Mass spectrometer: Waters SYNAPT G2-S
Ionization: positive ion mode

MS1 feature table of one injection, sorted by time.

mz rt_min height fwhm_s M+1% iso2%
381.260 10.95 4.2e2 13 - -
355.213 10.95 3.8e2 14 - -
187.143 10.95 3.3e2 34 - -
317.210 10.95 2.2e2 10 - -
297.218 10.95 1.8e2 14 - -
358.172 10.97 4.0e2 14 - -
397.241 10.97 3.7e2 9 - -
158.091 10.97 3.6e2 22 - -
309.148 10.97 3.4e2 25 - -
181.118 10.97 1.8e2 12 - -
301.081 10.97 1.7e2 11 - -
508.236 10.97 1.4e2 14 - -
194.114 10.99 4.0e2 13 - -
193.154 10.99 3.3e2 31 - -
146.975 10.99 3.3e2 39 - -
282.279 10.99 2.8e2 23 - -
321.136 10.99 2.2e2 7 - -
231.136 10.99 2.0e2 9 - -
414.277 10.99 2.0e2 15 - -
123.074 10.99 1.9e2 24 - -
365.207 11.02 4.5e2 10 - -
78.992 11.02 3.1e2 71 - -
171.096 11.02 2.2e2 18 - -
109.962 11.02 2.0e2 22 - -
147.111 11.02 1.8e2 36 - -
323.222 11.02 1.4e2 16 - -
163.070 11.02 1.2e2 10 - -
183.108 11.06 4.3e2 38 - -
213.108 11.06 2.9e2 18 - -
372.313 11.06 2.7e2 19 - -
645.206 11.06 2.7e2 8 - -
323.163 11.06 2.2e2 31 - -
109.070 11.06 1.5e2 15 - -
209.150 11.08 4.5e2 16 - -
114.084 11.08 2.6e2 15 - -
505.197 11.08 2.2e2 19 - -
91.498 11.08 1.9e2 15 - -
90.500 11.11 4.1e2 38 - -
373.188 11.11 2.9e2 20 - -
213.144 11.11 2.7e2 14 - -
523.199 11.11 2.5e2 26 - -
317.053 11.11 2.0e2 12 - -
189.160 11.11 1.9e2 31 - -
261.128 11.11 1.4e2 15 - -
113.053 11.16 4.3e2 15 - -
245.155 11.16 2.4e2 18 - -
175.093 11.16 1.8e2 20 - -
142.985 11.16 1.6e2 17 - -
175.129 11.19 4.5e2 18 - -
140.987 11.19 3.9e2 60 - -
489.222 11.19 3.1e2 29 - -
200.198 11.19 2.9e2 10 - -
181.154 11.22 3.8e2 27 - -
170.092 11.22 3.2e2 37 - -
367.266 11.22 3.0e2 23 - -
284.294 11.22 3.0e2 12 - -
246.860 11.22 2.8e2 23 - -
451.168 11.22 2.5e2 14 - -
265.177 11.22 1.8e2 19 - -
729.341 11.22 1.7e2 12 - -
275.163 11.26 3.8e2 10 - -
295.227 11.26 2.6e2 23 - -
242.884 11.26 2.2e2 28 - -
154.985 11.28 2.5e2 39 - -
177.123 11.28 2.4e2 20 - -
123.109 11.28 2.3e2 23 - -
177.108 11.28 1.9e2 17 - -
149.090 11.28 1.4e2 17 - -
213.886 11.31 4.6e2 65 - -
163.033 11.31 4.1e2 14 - -
179.030 11.31 3.6e2 22 - -
411.148 11.31 3.4e2 38 - -
230.887 11.31 3.1e2 21 - -
1069.422 11.31 3.0e2 9 - -
457.281 11.31 3.0e2 29 - -
138.966 11.31 2.2e2 25 - -
221.148 11.31 2.0e2 19 - -
375.188 11.31 1.6e2 8 - -
271.262 11.31 1.6e2 22 - -
400.349 11.36 4.3e2 11 - -
69.987 11.36 2.8e2 14 - -
197.126 11.36 2.8e2 22 - -
253.176 11.36 1.5e2 18 - -
312.328 11.39 3.8e2 75 - -
281.173 11.39 2.6e2 43 - -
630.463 11.39 2.4e2 14 - -
167.981 11.39 2.0e2 14 - -
271.113 11.39 1.8e2 8 - -
338.346 11.40 4.2e2 36 - -
250.176 11.40 4.1e2 33 - -
337.239 11.40 3.4e2 14 - -
125.958 11.40 3.1e2 27 - -
257.151 11.40 2.5e2 20 - -
313.908 11.40 1.6e2 12 - -
109.963 11.40 1.5e2 21 - -
436.352 11.42 4.4e2 30 - -
237.074 11.42 4.2e2 20 - -
107.079 11.42 3.1e2 31 - -
223.167 11.42 3.0e2 26 - -
233.070 11.42 2.6e2 19 - -
